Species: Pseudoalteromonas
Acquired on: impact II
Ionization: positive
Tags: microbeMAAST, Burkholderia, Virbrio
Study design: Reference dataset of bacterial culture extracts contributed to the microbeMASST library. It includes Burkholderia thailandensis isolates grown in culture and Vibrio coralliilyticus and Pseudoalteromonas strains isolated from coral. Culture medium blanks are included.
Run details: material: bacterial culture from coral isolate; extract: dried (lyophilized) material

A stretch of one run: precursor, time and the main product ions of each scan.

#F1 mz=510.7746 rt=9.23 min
112.0858 = 5
145.0641 = 6
165.0666 = 7
170.1903 = 13
183.0766 = 6
346.1744 = 11
493.2712 = 12
508.7882 = 5
509.2637 = 5
510.7749 = 100

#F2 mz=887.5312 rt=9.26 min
245.0889 = 4
273.2162 = 4
328.1243 = 3
887.5291 = 100

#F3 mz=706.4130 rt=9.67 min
245.0878 = 8
402.2069 = 6
420.2170 = 8
451.2772 = 22
451.7788 = 14
493.2700 = 10
511.2789 = 100
512.2817 = 29
703.8047 = 7
704.0514 = 6

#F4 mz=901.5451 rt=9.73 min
245.0891 = 4
287.2330 = 3
328.1258 = 3
346.1385 = 4
426.3065 = 3
828.5292 = 3
901.5462 = 100

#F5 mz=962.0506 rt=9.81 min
420.2180 = 7
438.2291 = 8
475.2619 = 7
493.2713 = 17
511.2806 = 100
512.2840 = 33
901.5439 = 95
902.5481 = 49
903.5495 = 13
937.7338 = 7

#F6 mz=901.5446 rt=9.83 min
245.0889 = 4
287.2324 = 3
901.5458 = 100

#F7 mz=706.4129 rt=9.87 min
245.0877 = 10
323.2597 = 9
420.2161 = 9
438.2285 = 7
451.2772 = 27
451.7773 = 12
493.2696 = 12
511.2802 = 100
512.2836 = 33
703.8024 = 9

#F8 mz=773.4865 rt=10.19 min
226.2171 = 2
257.2112 = 39
258.2148 = 4
376.2595 = 8
377.2623 = 3
398.2388 = 100
399.2420 = 23
400.2422 = 3
773.4830 = 21

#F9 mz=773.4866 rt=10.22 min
226.2166 = 3
257.2110 = 43
258.2143 = 7
337.1772 = 3
376.2602 = 11
377.2625 = 4
380.2213 = 3
398.2387 = 100
399.2419 = 18
773.4855 = 22

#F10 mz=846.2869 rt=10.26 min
131.0490 = 32
208.9594 = 82
210.9575 = 78
214.1185 = 15
246.1448 = 10
457.1120 = 9
459.2559 = 100
460.2585 = 23
844.2864 = 24
846.2859 = 28

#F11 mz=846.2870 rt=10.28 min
131.0492 = 31
208.9595 = 82
210.9575 = 75
214.1186 = 15
246.1450 = 10
303.0021 = 9
459.2563 = 100
460.2594 = 22
844.2868 = 25
846.2855 = 28

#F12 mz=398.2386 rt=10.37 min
107.0499 = 3
257.2122 = 13
398.2411 = 100

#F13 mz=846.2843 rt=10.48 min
131.0491 = 34
208.9594 = 89
210.9575 = 82
214.1185 = 15
246.1444 = 12
303.0013 = 10
459.2557 = 100
460.2581 = 21
844.2853 = 27
846.2840 = 29

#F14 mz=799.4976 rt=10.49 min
254.2482 = 13
283.2265 = 100
284.2304 = 18
285.2347 = 2
376.2593 = 10
424.2457 = 29
425.2486 = 6
426.2618 = 3
799.4970 = 17

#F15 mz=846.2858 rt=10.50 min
131.0491 = 34
208.9595 = 93
210.9576 = 83
214.1184 = 15
246.1445 = 11
303.0019 = 10
459.2561 = 100
460.2590 = 23
844.2868 = 27
846.2854 = 30

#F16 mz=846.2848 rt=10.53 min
131.0491 = 38
208.9594 = 100
210.9575 = 91
214.1184 = 17
246.1452 = 11
303.0018 = 11
459.2555 = 88
460.2587 = 22
844.2856 = 28
846.2839 = 31

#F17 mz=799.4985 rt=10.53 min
254.2479 = 13
283.2264 = 100
284.2298 = 18
376.2598 = 11
424.2461 = 26
425.2483 = 6
426.2604 = 2
799.4966 = 14

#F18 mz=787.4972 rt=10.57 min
197.1901 = 3
215.2004 = 2
271.2262 = 100
272.2299 = 16
376.2594 = 8
412.2450 = 25
413.2482 = 5
787.4955 = 15

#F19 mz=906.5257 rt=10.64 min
271.2263 = 100
272.2299 = 17
412.2448 = 43
413.2495 = 8

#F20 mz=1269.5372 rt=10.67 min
131.0488 = 24
208.9587 = 28
210.9578 = 24
246.1441 = 30
271.2271 = 37
303.0019 = 24
473.2709 = 100
858.2977 = 31
860.2998 = 31
1269.5365 = 67

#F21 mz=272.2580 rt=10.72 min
104.0703 = 12
272.2581 = 100

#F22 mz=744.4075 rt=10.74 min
155.0115 = 3
209.1924 = 3
252.2328 = 5
283.2272 = 83
284.2298 = 12
406.2364 = 9
424.2454 = 100
425.2492 = 19

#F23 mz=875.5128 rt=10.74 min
155.0105 = 3
216.0636 = 3
252.2331 = 5
280.2640 = 14
283.2270 = 74
284.2309 = 14
406.2371 = 6
424.2457 = 100
425.2484 = 19
875.5175 = 4

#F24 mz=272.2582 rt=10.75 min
104.0703 = 9
272.2587 = 100

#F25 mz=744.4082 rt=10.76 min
155.0102 = 5
252.2315 = 8
283.2273 = 76
284.2321 = 14
406.2353 = 8
424.2461 = 100
425.2506 = 23

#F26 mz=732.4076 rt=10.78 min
155.0107 = 4
197.1903 = 3
216.0639 = 4
240.2327 = 7
271.2274 = 100
272.2306 = 17
351.1937 = 3
394.2353 = 4
412.2462 = 22
413.2494 = 4

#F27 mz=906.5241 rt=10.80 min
240.2328 = 5
271.2269 = 64
272.2304 = 10
280.2636 = 100
281.2673 = 25
394.2348 = 5
412.2458 = 92
413.2497 = 20
452.2774 = 15
453.2810 = 5

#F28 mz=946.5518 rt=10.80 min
280.2634 = 100
281.2666 = 18
298.2743 = 3
452.2767 = 20
453.2802 = 4
477.2744 = 3
495.2850 = 13
496.2886 = 4

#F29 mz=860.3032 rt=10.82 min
86.0966 = 20
131.0493 = 40
208.9595 = 96
210.9574 = 100
228.1339 = 18
271.2267 = 46
412.2459 = 54
473.2711 = 81
858.2988 = 33
860.2994 = 35

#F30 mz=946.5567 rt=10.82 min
280.2634 = 100
281.2666 = 18
298.2736 = 2
452.2774 = 19
453.2795 = 5
477.2754 = 3
495.2851 = 14
496.2882 = 4

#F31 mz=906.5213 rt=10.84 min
240.2321 = 5
268.2635 = 12
271.2269 = 67
272.2303 = 10
280.2641 = 16
281.2675 = 4
351.1950 = 4
394.2356 = 7
412.2457 = 100
413.2496 = 17

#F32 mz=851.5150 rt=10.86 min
216.0638 = 3
240.2319 = 5
268.2639 = 14
271.2267 = 72
272.2307 = 12
351.1936 = 4
394.2368 = 5
412.2459 = 100
413.2488 = 18
851.5134 = 6

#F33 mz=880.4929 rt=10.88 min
240.2322 = 5
268.2633 = 79
269.2669 = 12
271.2267 = 63
272.2308 = 11
351.1935 = 4
394.2351 = 7
412.2454 = 100
413.2487 = 18
440.2775 = 13

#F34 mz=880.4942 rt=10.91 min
240.2316 = 3
268.2634 = 100
269.2664 = 16
271.2268 = 51
272.2303 = 7
394.2348 = 5
412.2451 = 68
413.2497 = 12
440.2770 = 15
441.2805 = 3

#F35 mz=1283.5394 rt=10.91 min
131.0492 = 31
246.1445 = 27
329.0170 = 53
331.0149 = 57
459.2562 = 100
460.2578 = 23
870.3000 = 31
872.2992 = 28
1281.5364 = 47
1283.5380 = 59

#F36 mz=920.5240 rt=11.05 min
297.2425 = 100
298.2461 = 19
438.2614 = 47
439.2651 = 10

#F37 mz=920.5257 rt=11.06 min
297.2428 = 100
298.2462 = 19
438.2611 = 38
439.2644 = 8

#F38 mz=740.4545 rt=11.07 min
297.2422 = 100
298.2455 = 16
438.2611 = 39
439.2638 = 7

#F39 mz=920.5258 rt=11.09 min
297.2423 = 100
298.2457 = 18
438.2607 = 48
439.2643 = 10

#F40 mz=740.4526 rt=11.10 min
297.2426 = 100
298.2460 = 18
438.2614 = 39
439.2636 = 8

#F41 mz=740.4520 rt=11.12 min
205.1948 = 2
297.2426 = 100
298.2466 = 17
438.2617 = 41
439.2652 = 8

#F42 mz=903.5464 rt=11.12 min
294.2796 = 6
297.2426 = 100
298.2463 = 19
438.2614 = 46
439.2646 = 9
903.5461 = 3

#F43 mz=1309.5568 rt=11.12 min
131.0492 = 30
246.1456 = 24
297.2423 = 32
329.0172 = 43
331.0153 = 46
459.2560 = 100
460.2591 = 22
872.3001 = 21
1307.5548 = 44
1309.5551 = 59

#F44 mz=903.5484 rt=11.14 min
285.2427 = 7
294.2790 = 5
297.2424 = 100
298.2461 = 18
426.2614 = 3
438.2617 = 42
439.2645 = 8
903.5477 = 3

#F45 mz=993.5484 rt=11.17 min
311.2580 = 6
392.2234 = 4
420.2172 = 10
475.2599 = 10
493.2704 = 19
494.2743 = 5
509.2651 = 5
511.2807 = 100
512.2845 = 30
513.2873 = 4

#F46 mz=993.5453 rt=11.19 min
253.1591 = 5
279.1753 = 4
311.2589 = 6
420.2183 = 11
475.2600 = 11
476.2596 = 4
493.2704 = 17
494.2739 = 6
511.2809 = 100
512.2836 = 31

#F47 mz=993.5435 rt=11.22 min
229.1588 = 4
253.1591 = 4
311.2580 = 7
420.2177 = 10
475.2603 = 10
493.2705 = 17
494.2736 = 5
511.2799 = 100
512.2830 = 29
513.2863 = 4

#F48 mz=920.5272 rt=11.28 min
155.0099 = 3
216.0633 = 3
266.2474 = 4
297.2423 = 66
298.2459 = 11
377.2083 = 3
420.2506 = 4
438.2611 = 100
439.2646 = 20
440.2665 = 3

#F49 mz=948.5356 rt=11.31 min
216.0633 = 3
266.2482 = 5
297.2423 = 61
298.2463 = 11
377.2090 = 3
420.2508 = 5
438.2609 = 100
439.2639 = 20
511.2806 = 4
948.5364 = 3

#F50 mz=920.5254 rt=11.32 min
155.0104 = 3
216.0635 = 3
266.2486 = 5
297.2424 = 62
298.2462 = 12
377.2083 = 2
420.2514 = 5
438.2613 = 100
439.2645 = 21
440.2674 = 3

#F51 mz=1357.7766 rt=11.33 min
297.2430 = 27
298.2465 = 4
420.2510 = 17
421.2546 = 3
438.2621 = 100
439.2654 = 19
875.5140 = 47
876.5178 = 20
877.5228 = 4
1357.7797 = 3

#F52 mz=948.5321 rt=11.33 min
216.0636 = 4
266.2489 = 5
297.2427 = 69
298.2468 = 11
377.2098 = 3
420.2516 = 6
438.2617 = 100
439.2649 = 21
511.2807 = 4
948.5356 = 2

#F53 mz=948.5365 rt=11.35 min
155.0103 = 3
216.0637 = 4
266.2484 = 4
297.2425 = 61
298.2464 = 11
420.2497 = 5
438.2614 = 100
439.2644 = 20
440.2658 = 3
511.2804 = 4

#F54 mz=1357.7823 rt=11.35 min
297.2427 = 23
298.2461 = 4
420.2507 = 16
421.2552 = 4
438.2615 = 100
439.2650 = 20
440.2676 = 3
875.5151 = 47
876.5195 = 19
877.5209 = 5

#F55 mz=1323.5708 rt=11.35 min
131.0491 = 20
246.1452 = 20
329.0175 = 45
331.0157 = 37
473.2721 = 100
474.2749 = 22
884.3179 = 20
886.3165 = 20
1321.5710 = 40
1323.5710 = 54

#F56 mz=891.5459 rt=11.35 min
155.0104 = 3
216.0630 = 4
266.2486 = 5
282.2802 = 13
297.2426 = 67
298.2464 = 14
420.2517 = 5
438.2612 = 100
439.2642 = 22
891.5432 = 5

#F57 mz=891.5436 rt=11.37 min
216.0639 = 4
266.2481 = 5
282.2794 = 13
297.2433 = 72
298.2469 = 12
420.2502 = 4
438.2614 = 100
439.2662 = 21
440.2675 = 4
891.5462 = 5

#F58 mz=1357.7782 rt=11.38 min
297.2434 = 28
298.2438 = 4
420.2524 = 18
421.2562 = 4
438.2624 = 100
439.2668 = 18
875.5154 = 56
876.5200 = 20
877.5251 = 5

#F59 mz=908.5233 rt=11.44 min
155.0104 = 3
216.0637 = 4
254.2487 = 5
282.2799 = 7
285.2427 = 70
286.2465 = 12
365.2094 = 4
408.2511 = 5
426.2617 = 100
427.2654 = 21

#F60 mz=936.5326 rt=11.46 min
216.0632 = 4
254.2487 = 4
282.2793 = 20
285.2428 = 65
286.2459 = 10
408.2513 = 5
426.2614 = 100
427.2646 = 18
454.2913 = 4
511.2808 = 5

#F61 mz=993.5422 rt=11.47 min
229.1593 = 4
311.2591 = 5
420.2169 = 10
475.2598 = 10
476.2579 = 4
493.2693 = 19
494.2727 = 6
511.2797 = 100
512.2828 = 31
513.2875 = 5

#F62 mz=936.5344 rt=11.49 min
254.2483 = 4
282.2791 = 20
283.2832 = 4
285.2428 = 66
286.2461 = 10
311.2591 = 4
408.2510 = 6
426.2610 = 100
427.2646 = 19
511.2807 = 5

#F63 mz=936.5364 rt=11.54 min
282.2790 = 22
285.2419 = 28
286.2461 = 5
311.2577 = 100
312.2609 = 19
426.2610 = 44
427.2651 = 7
452.2774 = 45
453.2796 = 11
454.2905 = 5

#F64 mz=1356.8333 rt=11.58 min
311.2578 = 100
312.2616 = 19
313.2638 = 2
452.2767 = 37
453.2798 = 8
903.5439 = 21
904.5472 = 10
905.5562 = 6
1354.8134 = 2
1356.8271 = 4

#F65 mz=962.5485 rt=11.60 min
311.2583 = 100
312.2617 = 19
452.2769 = 48
453.2805 = 11
511.2807 = 3

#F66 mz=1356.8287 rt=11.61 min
311.2580 = 100
312.2617 = 20
313.2640 = 2
452.2769 = 37
453.2808 = 9
903.5465 = 20
904.5497 = 8
905.5582 = 4
1354.8193 = 3
1356.8286 = 3

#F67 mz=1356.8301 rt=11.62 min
311.2581 = 100
312.2618 = 20
313.2643 = 2
452.2775 = 38
453.2809 = 9
903.5453 = 21
904.5479 = 10
905.5556 = 4
1354.8169 = 4
1356.8250 = 3

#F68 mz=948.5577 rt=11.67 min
311.2578 = 100
312.2614 = 21
313.2646 = 2
452.2763 = 49
453.2799 = 11

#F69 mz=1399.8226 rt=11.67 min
311.2580 = 100
312.2610 = 19
452.2769 = 45
453.2804 = 9
459.2551 = 3
903.5458 = 29
904.5490 = 13
905.5533 = 3
1399.8273 = 3

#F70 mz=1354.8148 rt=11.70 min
311.2579 = 100
312.2618 = 17
313.2626 = 2
452.2777 = 35
453.2803 = 7
903.5454 = 27
904.5490 = 10
905.5558 = 3
1354.8190 = 6

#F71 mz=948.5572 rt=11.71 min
311.2581 = 100
312.2616 = 19
452.2773 = 50
453.2805 = 10

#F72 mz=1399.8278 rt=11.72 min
311.2582 = 100
312.2617 = 19
434.2684 = 3
452.2774 = 47
453.2808 = 10
459.2569 = 8
903.5455 = 35
904.5490 = 14
905.5544 = 5
1399.8221 = 3

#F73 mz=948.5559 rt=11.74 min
280.2632 = 2
311.2579 = 100
312.2615 = 21
452.2766 = 64
453.2798 = 15
454.2820 = 2

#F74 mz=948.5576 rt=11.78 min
216.0632 = 4
280.2635 = 4
299.2588 = 4
311.2578 = 77
312.2612 = 17
434.2675 = 4
452.2767 = 100
453.2797 = 23
454.2821 = 3
495.2848 = 4

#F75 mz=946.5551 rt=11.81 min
216.0633 = 3
280.2636 = 4
311.2581 = 64
312.2623 = 10
434.2667 = 4
452.2769 = 100
453.2802 = 19
477.2751 = 3
495.2858 = 5
946.5535 = 2

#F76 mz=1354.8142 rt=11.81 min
311.2581 = 32
312.2623 = 7
434.2670 = 15
435.2701 = 4
452.2772 = 100
453.2808 = 23
903.5463 = 34
904.5502 = 14
905.5513 = 4
1354.8149 = 10

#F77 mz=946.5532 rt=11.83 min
216.0634 = 3
280.2631 = 4
311.2578 = 62
312.2613 = 10
434.2666 = 4
452.2766 = 100
453.2801 = 19
477.2753 = 3
495.2856 = 6
946.5518 = 3

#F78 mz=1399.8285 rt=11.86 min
311.2574 = 26
312.2607 = 5
434.2662 = 16
435.2700 = 4
452.2765 = 100
453.2799 = 21
454.2829 = 4
903.5442 = 40
904.5471 = 18
905.5497 = 5

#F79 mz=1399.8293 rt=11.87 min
311.2581 = 25
312.2620 = 6
434.2666 = 16
435.2700 = 3
452.2770 = 100
453.2806 = 22
454.2827 = 3
903.5453 = 39
904.5488 = 17
905.5520 = 5

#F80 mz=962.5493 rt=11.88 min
216.0631 = 3
280.2629 = 5
311.2581 = 64
312.2619 = 12
391.2235 = 3
434.2674 = 4
452.2764 = 100
453.2794 = 18
511.2791 = 4
962.5496 = 3

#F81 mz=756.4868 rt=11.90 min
155.0102 = 3
216.0639 = 3
280.2640 = 6
311.2589 = 68
312.2618 = 11
434.2657 = 6
452.2778 = 100
453.2814 = 23
454.2856 = 3

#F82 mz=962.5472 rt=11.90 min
216.0634 = 3
280.2653 = 3
311.2587 = 63
312.2622 = 12
434.2657 = 4
452.2780 = 100
453.2806 = 22
454.2825 = 3
511.2817 = 4
962.5527 = 4

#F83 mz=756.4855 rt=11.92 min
155.0103 = 4
216.0636 = 3
273.1884 = 2
280.2640 = 7
311.2583 = 67
312.2622 = 14
434.2664 = 6
452.2765 = 100
453.2801 = 23
454.2829 = 3

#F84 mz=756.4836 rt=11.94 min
155.0102 = 3
216.0626 = 3
237.2211 = 3
280.2640 = 6
311.2580 = 76
312.2616 = 13
434.2673 = 6
452.2763 = 100
453.2794 = 21
454.2832 = 3

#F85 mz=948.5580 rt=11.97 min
155.0105 = 3
216.0629 = 4
280.2634 = 4
311.2578 = 62
312.2612 = 12
434.2668 = 4
452.2764 = 100
453.2796 = 22
454.2831 = 3
495.2854 = 4

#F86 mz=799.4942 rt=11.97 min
147.1168 = 8
183.0760 = 8
213.1647 = 6
229.1585 = 8
273.1880 = 25
275.1035 = 7
305.2151 = 25
477.2751 = 16
495.2849 = 100
496.2873 = 30

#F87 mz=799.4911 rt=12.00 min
147.1165 = 9
165.0662 = 7
183.0761 = 7
229.1584 = 10
273.1883 = 23
275.1028 = 8
305.2142 = 31
477.2736 = 17
495.2838 = 100
496.2870 = 29

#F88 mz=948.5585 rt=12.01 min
155.0100 = 2
216.0629 = 3
280.2637 = 4
311.2580 = 59
312.2617 = 12
434.2661 = 4
452.2770 = 100
453.2802 = 23
454.2830 = 4
495.2867 = 5

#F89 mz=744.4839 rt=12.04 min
155.0104 = 3
216.0634 = 3
268.2633 = 6
273.1887 = 4
299.2585 = 76
300.2620 = 13
379.2247 = 2
422.2673 = 7
440.2773 = 100
441.2809 = 22

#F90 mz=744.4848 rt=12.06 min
155.0101 = 3
216.0639 = 3
268.2638 = 6
273.1881 = 3
299.2586 = 75
300.2618 = 12
305.2138 = 3
422.2664 = 7
440.2770 = 100
441.2807 = 20

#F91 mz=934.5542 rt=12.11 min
299.2577 = 64
300.2610 = 10
418.2953 = 7
422.2658 = 6
436.3052 = 5
440.2763 = 100
441.2802 = 17
477.2741 = 5
495.2837 = 10
496.2878 = 5

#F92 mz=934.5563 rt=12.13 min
299.2581 = 64
300.2614 = 9
325.2743 = 27
418.2963 = 15
436.3056 = 10
440.2765 = 100
441.2810 = 17
466.2927 = 12
495.2858 = 13
496.2885 = 9

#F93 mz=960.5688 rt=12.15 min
325.2737 = 100
326.2772 = 18
466.2925 = 52
467.2960 = 11
477.2747 = 3
495.2852 = 4
960.5703 = 2

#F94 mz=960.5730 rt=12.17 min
325.2736 = 100
326.2770 = 18
466.2920 = 57
467.2957 = 11
477.2744 = 2
495.2845 = 4
960.5693 = 2

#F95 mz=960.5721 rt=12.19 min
325.2733 = 100
326.2769 = 19
466.2918 = 56
467.2957 = 12
477.2746 = 3
495.2845 = 4
960.5677 = 3

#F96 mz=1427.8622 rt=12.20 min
325.2734 = 100
326.2771 = 19
327.2796 = 2
466.2922 = 47
467.2967 = 11
495.2840 = 2
931.5751 = 31
932.5780 = 15
933.5828 = 4
1427.8542 = 2

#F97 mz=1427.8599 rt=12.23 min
325.2734 = 100
326.2768 = 21
327.2798 = 2
466.2924 = 48
467.2955 = 11
931.5762 = 33
932.5797 = 16
933.5850 = 5
1427.8577 = 3

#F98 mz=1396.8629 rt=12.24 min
325.2733 = 100
326.2768 = 20
466.2921 = 43
467.2954 = 9
931.5759 = 26
932.5799 = 12
933.5835 = 3
1396.8640 = 9

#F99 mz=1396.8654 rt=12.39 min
325.2739 = 25
326.2782 = 5
448.2826 = 14
466.2929 = 100
467.2963 = 23
468.2985 = 3
931.5777 = 31
932.5808 = 14
933.5856 = 4
1396.8633 = 11

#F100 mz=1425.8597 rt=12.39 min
128.0709 = 5
325.2739 = 28
326.2778 = 5
353.2696 = 6
448.2827 = 14
466.2928 = 100
467.2966 = 21
931.5766 = 46
932.5803 = 20
960.5688 = 7

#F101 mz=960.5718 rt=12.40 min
325.2735 = 56
326.2769 = 11
353.2688 = 11
448.2827 = 4
466.2923 = 100
467.2957 = 23
477.2748 = 7
494.2873 = 5
495.2856 = 9
960.5697 = 6

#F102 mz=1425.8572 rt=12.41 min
325.2741 = 25
353.2688 = 10
448.2825 = 16
466.2927 = 100
467.2964 = 22
494.2888 = 5
931.5771 = 45
932.5809 = 20
933.5847 = 5
960.5711 = 8

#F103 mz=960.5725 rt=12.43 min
294.2797 = 4
325.2739 = 59
326.2774 = 12
353.2691 = 19
466.2928 = 100
467.2965 = 22
477.2755 = 7
494.2879 = 7
495.2861 = 9
960.5705 = 6

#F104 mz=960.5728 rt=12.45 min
325.2742 = 61
326.2778 = 12
353.2690 = 21
354.2733 = 5
466.2930 = 100
467.2964 = 22
477.2758 = 7
494.2880 = 9
495.2869 = 10
960.5712 = 7

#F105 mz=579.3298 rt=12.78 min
158.0815 = 5
261.1452 = 11
579.3282 = 100

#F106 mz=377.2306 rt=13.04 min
82.0651 = 24
128.0705 = 100
377.2290 = 7

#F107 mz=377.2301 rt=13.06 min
82.0652 = 27
128.0707 = 100
377.2290 = 9

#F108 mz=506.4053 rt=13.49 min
104.1070 = 100
105.1104 = 6
132.1020 = 19
506.4036 = 62

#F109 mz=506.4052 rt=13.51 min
86.0974 = 4
104.1069 = 100
105.1105 = 5
132.1021 = 18
506.4038 = 44

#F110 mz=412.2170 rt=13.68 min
80.0495 = 3
196.1699 = 6
322.2743 = 100
323.2789 = 24
412.2170 = 27

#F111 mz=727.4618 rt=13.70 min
128.0707 = 26
394.3299 = 12
395.3343 = 5
411.2162 = 6
727.4587 = 100

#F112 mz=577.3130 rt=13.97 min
96.0443 = 5
128.0705 = 14
144.0655 = 11
558.3982 = 8
577.3119 = 100

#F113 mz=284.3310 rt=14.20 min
95.0858 = 4
224.2002 = 15
284.3310 = 100

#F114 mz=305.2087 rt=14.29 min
287.2371 = 4
305.2091 = 100

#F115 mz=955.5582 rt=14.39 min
121.1010 = 6
173.0960 = 8
183.0761 = 6
279.1742 = 5
459.2649 = 5
475.2593 = 6
477.2745 = 100
478.2781 = 31
479.2892 = 36
480.2935 = 6

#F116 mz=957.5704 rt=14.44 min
121.1012 = 4
139.0867 = 5
165.0659 = 4
173.0961 = 5
183.0767 = 5
461.2798 = 7
477.2744 = 65
478.2782 = 26
479.2902 = 100
480.2936 = 31

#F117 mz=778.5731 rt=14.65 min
121.1012 = 8
139.0860 = 10
140.0701 = 7
183.0766 = 7
281.1898 = 7
461.2786 = 7
477.2739 = 34
478.2774 = 13
479.2893 = 100
480.2919 = 34

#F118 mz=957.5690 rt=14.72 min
139.0865 = 7
173.0961 = 14
183.0766 = 8
461.2809 = 7
475.2592 = 6
476.2618 = 8
477.2747 = 47
478.2785 = 18
479.2901 = 100
480.2939 = 29
